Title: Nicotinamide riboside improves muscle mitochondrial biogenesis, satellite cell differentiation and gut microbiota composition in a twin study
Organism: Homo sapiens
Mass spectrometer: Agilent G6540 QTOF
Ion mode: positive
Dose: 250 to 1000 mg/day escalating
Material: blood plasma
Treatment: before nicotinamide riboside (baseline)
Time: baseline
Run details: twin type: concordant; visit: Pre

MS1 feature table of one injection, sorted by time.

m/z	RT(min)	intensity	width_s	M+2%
1111.783	4.70	9.4e2	10	-
65.019	4.70	8.5e2	9	-
1077.289	4.70	6.2e2	10	-
872.829	4.71	1.2e3	9	-
805.342	4.71	6.3e2	3	-
296.943	4.71	4.9e2	4	-
975.307	4.71	4.5e2	5	-
304.101	4.73	1.5e3	4	-
443.332	4.73	9.1e2	13	-
487.359	4.73	9.1e2	7	-
385.290	4.73	5.7e2	9	-
575.410	4.73	5.5e2	4	-
429.317	4.74	7.7e2	9	-
413.322	4.74	6.3e2	8	-
102.424	4.74	4.0e2	6	-
561.392	4.74	3.9e2	5	-
140.068	4.75	2.0e3	8	-
1519.206	4.75	5.7e2	8	-
259.151	4.75	4.3e2	5	-
501.370	4.75	3.9e2	6	-
1316.750	4.75	3.9e2	11	-
1384.740	4.75	3.9e2	10	-
1281.757	4.75	3.8e2	7	-
399.305	4.76	1.7e3	7	-
228.956	4.76	1.2e3	5	-
1552.695	4.76	1.0e3	8	-
940.815	4.76	1.0e3	9	-
531.383	4.76	6.6e2	7	-
457.347	4.76	6.5e2	9	-
473.345	4.76	5.4e2	6	-
65.606	4.76	4.8e2	7	-
77.073	4.76	4.7e2	4	-
1145.280	4.77	7.9e2	8	-
804.842	4.77	6.6e2	10	-
1043.297	4.77	6.1e2	8	-
1451.223	4.77	5.3e2	7	-
432.914	4.77	4.8e2	9	-
1485.214	4.78	6.7e2	4	-
1553.200	4.78	5.6e2	7	-
54.923	4.78	4.9e2	7	-
907.325	4.78	4.8e2	9	-
261.130	4.78	3.9e2	12	-
1484.711	4.79	1.3e3	7	-
1144.774	4.79	1.2e3	10	-
1280.750	4.79	1.0e3	9	-
1315.246	4.79	7.6e2	7	-
369.296	4.79	6.5e2	10	-
1247.257	4.79	6.1e2	6	-
1281.253	4.79	6.1e2	9	-
1111.284	4.79	5.7e2	10	-
1417.225	4.79	5.4e2	8	-
1076.788	4.80	1.3e3	9	-
1212.762	4.80	1.3e3	9	-
1348.736	4.80	1.1e3	8	-
1416.723	4.80	1.1e3	9	-
355.282	4.80	7.8e2	5	-
1587.194	4.80	6.8e2	8	-
341.265	4.80	6.3e2	4	-
1383.232	4.80	5.8e2	9	-
1008.801	4.81	1.2e3	9	-
1213.264	4.81	7.7e2	9	-
1180.768	4.81	4.2e2	5	-
1248.758	4.81	4.1e2	9	-
559.516	4.82	5.4e2	17	-
173.079	4.83	2.0e3	21	-
224.127	4.83	1.0e3	2	-
310.309	4.83	8.0e2	4	-
571.458	4.83	6.7e2	31	-
450.318	4.83	5.3e2	15	-
975.312	4.83	5.3e2	4	-
273.168	4.83	5.1e2	9	-
658.505	4.83	5.1e2	4	-
1440.685	4.83	4.6e2	7	-
444.334	4.83	4.0e2	8	-
1139.768	4.83	3.8e2	4	-
1032.767	4.84	6.8e2	11	-
414.270	4.84	4.9e2	13	-
497.421	4.84	4.6e2	5	-
215.125	4.84	4.1e2	7	-
1288.755	4.84	4.1e2	5	-
1220.760	4.84	3.8e2	4	-
1304.720	4.85	9.0e2	4	-
540.887	4.85	7.2e2	13	-
948.813	4.85	6.4e2	4	-
195.185	4.85	5.6e2	13	-
1372.700	4.85	5.6e2	5	-
1152.776	4.85	5.3e2	6	-
1508.685	4.85	3.9e2	6	-
380.336	4.86	1.2e3	18	-
692.832	4.86	9.9e2	12	-
896.793	4.86	8.4e2	12	-
395.356	4.86	8.0e2	12	-
1236.730	4.86	7.1e2	4	-
1168.740	4.86	6.9e2	10	-
1016.798	4.86	5.6e2	9	-
830.807	4.86	4.9e2	10	-
966.779	4.86	4.2e2	4	-
760.819	4.87	1.0e3	12	-
230.158	4.87	8.3e2	9	-
964.782	4.87	7.9e2	12	-
364.341	4.87	7.0e2	9	-
1100.758	4.87	6.1e2	7	-
762.820	4.87	5.8e2	5	-
126.103	4.87	5.3e2	3	-
125.032	4.87	5.2e2	18	-
497.427	4.87	5.1e2	4	-
1084.791	4.87	4.8e2	7	-
527.434	4.88	6.9e2	11	-
658.508	4.88	6.8e2	19	-
141.066	4.88	5.7e2	9	-
628.495	4.88	4.7e2	9	-
156.041	4.88	4.5e2	5	-
409.370	4.88	4.2e2	11	-
208.134	4.88	4.1e2	9	-
469.393	4.88	4.1e2	13	-
626.840	4.88	4.0e2	7	-
194.022	4.89	1.4e3	2	-
133.032	4.89	8.6e2	2	-
533.957	4.89	6.2e2	2	-
152.055	4.89	6.0e2	2	-
941.880	4.89	5.6e2	2	-
162.129	4.89	5.5e2	6	-
142.098	4.89	5.4e2	7	-
601.946	4.89	5.3e2	3	-
122.054	4.89	5.2e2	9	-
139.049	4.89	3.8e2	9	-
512.414	4.90	1.2e3	53	-
105.954	4.90	9.8e2	13	-
624.846	4.90	9.7e2	12	-
329.998	4.90	9.1e2	2	-
308.293	4.90	7.2e2	18	-
125.034	4.90	6.7e2	5	-
210.160	4.90	5.1e2	13	-
737.919	4.90	4.6e2	3	-
223.216	4.90	4.0e2	6	-
144.102	4.91	1.9e3	4	-
898.793	4.91	4.9e2	8	-
90.935	4.91	4.4e2	13	-
608.874	4.92	1.3e3	9	-
228.198	4.92	6.0e2	16	-
157.132	4.92	4.4e2	5	-
556.858	4.93	1.1e3	10	-
828.808	4.93	9.2e2	10	-
354.892	4.93	4.7e2	8	-
483.408	4.94	8.8e2	10	-
584.470	4.94	6.4e2	5	-
744.848	4.94	5.1e2	13	-
644.492	4.94	4.1e2	17	-
750.793	4.94	4.0e2	9	-
103.955	4.95	1.8e3	16	-
676.861	4.95	4.3e2	11	-
242.159	4.95	4.0e2	9	-
557.443	4.95	3.8e2	15	-
752.787	4.95	3.8e2	5	-
352.897	4.96	8.8e2	11	-
600.466	4.96	6.0e2	14	-
284.910	4.96	5.8e2	9	-
537.533	4.96	4.3e2	7	-
265.115	4.96	4.0e2	14	-
694.831	4.96	4.0e2	10	-
702.530	4.96	3.8e2	10	-
157.170	4.96	3.8e2	10	-
420.884	4.97	1.2e3	10	-
143.118	4.97	7.3e2	9	-
142.097	4.97	6.5e2	36	-
490.868	4.97	5.3e2	9	-
363.308	4.97	5.0e2	11	-
311.312	4.97	4.6e2	15	-
218.920	4.98	7.1e2	10	-
141.102	4.98	5.6e2	14	-
215.136	4.98	4.5e2	5	-
558.855	4.98	4.4e2	9	-
614.815	4.98	4.4e2	4	-
198.053	4.99	1.9e3	3	-
488.870	4.99	1.1e3	12	-
104.070	4.99	1.0e3	6	-
250.179	4.99	9.4e2	21	-
79.990	4.99	7.6e2	12	-
266.223	4.99	5.2e2	24	-
685.432	4.99	4.8e2	15	-
316.321	4.99	4.3e2	32	-
707.490	5.00	4.2e2	9	-
672.524	5.00	4.2e2	7	-
526.431	5.01	1.9e3	150	-
424.363	5.01	1.5e3	87	-
262.251	5.01	3.8e2	7	-
382.378	5.02	7.9e2	13	-
208.133	5.02	5.6e2	12	-
59.060	5.02	4.9e2	8	-
513.415	5.02	4.6e2	18	-
244.188	5.02	4.0e2	6	-
348.973	5.03	1.3e3	4	-
234.981	5.03	9.9e2	5	-
364.338	5.03	7.2e2	9	-
384.347	5.03	7.1e2	14	-
615.482	5.03	4.5e2	20	-
601.470	5.03	4.0e2	5	-
230.159	5.04	8.7e2	5	-
538.983	5.04	8.5e2	3	-
114.055	5.04	6.8e2	4	-
223.154	5.04	5.5e2	9	-
326.992	5.04	5.3e2	4	-
169.035	5.04	5.1e2	2	-
355.283	5.04	4.3e2	7	-
378.323	5.04	4.3e2	13	-
702.538	5.04	4.1e2	7	-
259.005	5.05	1.7e3	3	-
571.038	5.05	1.5e3	2	-
468.386	5.05	1.3e3	9	-
156.076	5.05	8.7e2	3	-
237.169	5.05	6.5e2	18	-
460.966	5.05	5.7e2	3	-
628.495	5.05	4.6e2	25	-
452.393	5.06	1.4e3	41	-
158.069	5.06	5.9e2	5	-
242.156	5.06	5.3e2	4	-
435.319	5.06	5.1e2	13	-
408.368	5.07	1.5e3	97	-
496.419	5.07	1.0e3	43	-
203.139	5.07	9.7e2	4	-
270.959	5.07	7.7e2	4	-
243.288	5.07	6.5e2	10	-
179.126	5.07	5.9e2	7	-
251.181	5.07	5.1e2	4	-
196.125	5.07	4.7e2	10	-
565.562	5.07	4.2e2	9	-
158.066	5.08	1.0e3	5	-
227.175	5.08	7.2e2	16	-
130.159	5.09	2.1e3	45	-
468.390	5.09	1.5e3	21	-
132.102	5.09	1.3e3	17	-
284.912	5.09	5.5e2	4	-
923.009	5.09	4.7e2	8	-
241.155	5.10	1.8e3	25	-
104.070	5.10	1.6e3	2	-
439.381	5.10	9.8e2	10	-
172.108	5.10	7.0e2	2	-
272.231	5.10	6.8e2	5	-
707.490	5.10	6.5e2	4	-
265.116	5.10	6.1e2	6	-
309.226	5.10	5.2e2	7	-
685.436	5.10	4.1e2	4	-
242.223	5.10	3.9e2	9	-
228.195	5.11	1.1e3	21	-
663.452	5.11	6.9e2	24	-
450.320	5.11	6.3e2	4	-
376.315	5.11	4.0e2	4	-
55.054	5.12	1.1e3	2	-
501.196	5.12	6.6e2	4	-
469.390	5.12	4.9e2	10	-
334.138	5.12	4.3e2	4	-
363.996	5.13	1.0e3	3	-
174.124	5.13	6.6e2	26	-
125.021	5.13	6.3e2	3	-
218.920	5.13	5.2e2	10	-
156.948	5.13	4.8e2	5	-
114.054	5.13	4.6e2	6	-
228.021	5.14	1.7e3	3	-
297.079	5.14	1.4e3	2	-
60.080	5.14	1.1e3	3	-
217.993	5.14	1.0e3	4	-
284.908	5.14	8.6e2	6	-
103.038	5.14	8.5e2	3	-
433.055	5.14	5.5e2	2	-
256.175	5.14	5.3e2	29	-
599.230	5.14	4.9e2	3	-
430.160	5.15	2.0e3	4	-
154.026	5.15	1.8e3	3	-
157.134	5.15	5.0e2	9	-
425.363	5.15	4.5e2	5	-
528.193	5.15	4.2e2	4	-
144.101	5.15	3.9e2	4	-
359.123	5.16	1.7e3	5	-
386.122	5.16	7.9e2	6	-
237.233	5.16	6.6e2	6	-
322.284	5.16	6.3e2	10	-
143.119	5.16	4.8e2	4	-
215.138	5.16	4.5e2	9	-
224.094	5.16	4.4e2	4	-
391.336	5.16	4.1e2	5	-
229.198	5.17	3.9e2	6	-
226.159	5.18	8.0e2	13	-
382.378	5.19	9.5e2	9	-
311.312	5.19	5.2e2	3	-
559.518	5.19	4.6e2	4	-
139.050	5.19	4.4e2	4	-
339.344	5.20	6.5e2	21	-
209.138	5.20	5.1e2	21	-
172.107	5.20	4.3e2	8	-
135.044	5.20	3.9e2	5	-
377.323	5.21	8.4e2	37	-
537.533	5.21	6.1e2	9	-
708.495	5.21	4.1e2	6	-
130.086	5.22	1.9e3	4	-
199.128	5.22	5.4e2	6	-
707.488	5.22	5.3e2	5	-
225.131	5.22	5.2e2	16	-
173.078	5.23	1.2e3	11	-
395.355	5.23	6.8e2	21	-
128.082	5.23	5.1e2	15	-
212.145	5.24	9.7e2	21	-
145.985	5.24	4.2e2	21	-
205.067	5.25	1.1e3	2	-
250.178	5.25	9.5e2	13	-
245.159	5.25	9.4e2	2	-
143.116	5.25	6.5e2	7	-
196.126	5.25	4.2e2	7	-
210.159	5.26	6.3e2	7	-
122.054	5.26	4.9e2	23	-
497.420	5.26	4.9e2	8	-
208.135	5.26	4.1e2	6	-
378.327	5.29	5.3e2	12	-
165.110	5.29	4.1e2	5	-
150.112	5.30	7.3e2	27	-
65.019	5.30	6.9e2	3	-
220.030	5.30	6.5e2	3	-
265.116	5.30	4.5e2	11	-
90.935	5.31	5.2e2	10	-
408.308	5.31	4.2e2	15	-
226.156	5.31	4.0e2	9	-
468.389	5.32	1.3e3	26	-
237.169	5.32	1.0e3	4	-
309.223	5.32	7.5e2	7	-
457.160	5.32	5.2e2	3	-
134.966	5.32	4.3e2	7	-
416.146	5.33	1.1e3	12	-
223.153	5.33	7.7e2	10	-
224.095	5.33	5.9e2	4	-
450.317	5.33	5.6e2	22	-
208.132	5.33	5.0e2	4	-
156.948	5.33	5.0e2	20	-
242.222	5.33	4.9e2	13	-
403.152	5.33	4.8e2	4	-
272.233	5.33	3.9e2	8	-
359.124	5.34	1.9e3	18	-
123.044	5.34	1.4e3	3	-
528.198	5.34	7.3e2	2	-
502.199	5.34	6.9e2	13	-
559.514	5.34	4.7e2	23	-
446.134	5.34	4.6e2	10	-
599.232	5.35	7.8e2	5	-
89.059	5.35	4.2e2	11	-
409.371	5.35	3.9e2	15	-
432.162	5.35	3.8e2	14	-
289.074	5.35	3.7e2	7	-
686.434	5.36	7.4e2	10	-
82.944	5.36	6.6e2	15	-
193.142	5.37	6.4e2	16	-
244.081	5.37	6.1e2	4	-
360.126	5.37	5.9e2	12	-
122.054	5.37	5.9e2	9	-
587.546	5.37	3.9e2	18	-
267.176	5.37	3.8e2	6	-
105.042	5.38	1.7e3	5	-
330.097	5.38	6.2e2	14	-
212.174	5.38	5.5e2	15	-
266.171	5.39	9.7e2	18	-
322.284	5.39	5.7e2	8	-
685.434	5.40	1.0e3	22	-
226.159	5.40	8.4e2	10	-
431.164	5.40	7.6e2	17	-
206.061	5.40	4.1e2	12	-
143.082	5.41	2.0e3	3	-
367.141	5.41	1.0e3	12	-
199.101	5.41	1.0e3	12	-
557.442	5.41	4.2e2	23	-
308.291	5.41	4.1e2	4	-
413.084	5.42	1.7e3	15	-
367.144	5.42	8.7e2	7	-
403.146	5.42	5.1e2	2	-
145.076	5.42	5.0e2	16	-
429.057	5.42	4.0e2	10	-
413.266	5.43	1.9e3	23	-
210.162	5.43	6.2e2	23	-
138.059	5.43	5.6e2	6	-
135.043	5.43	3.8e2	3	-
155.082	5.44	7.1e2	15	-
333.299	5.44	4.7e2	11	-
288.086	5.44	4.7e2	22	-
865.494	5.44	4.0e2	9	-
363.312	5.45	5.8e2	7	-
148.043	5.45	4.6e2	2	-
222.113	5.46	1.4e3	20	-
251.185	5.46	8.3e2	2	-
295.212	5.46	7.5e2	28	-
457.159	5.46	4.5e2	8	-
171.185	5.46	4.3e2	16	-
425.367	5.46	4.1e2	18	-
140.068	5.47	2.0e3	21	-
80.948	5.47	1.7e3	13	-
152.071	5.47	1.1e3	3	-
334.136	5.47	6.5e2	10	-
208.133	5.47	6.1e2	15	-
163.060	5.47	5.8e2	15	-
281.196	5.47	5.7e2	9	-
224.094	5.47	5.6e2	10	-
469.393	5.47	5.2e2	12	-
289.069	5.47	4.0e2	4	-
309.227	5.47	3.8e2	7	-
56.049	5.48	1.2e3	3	-
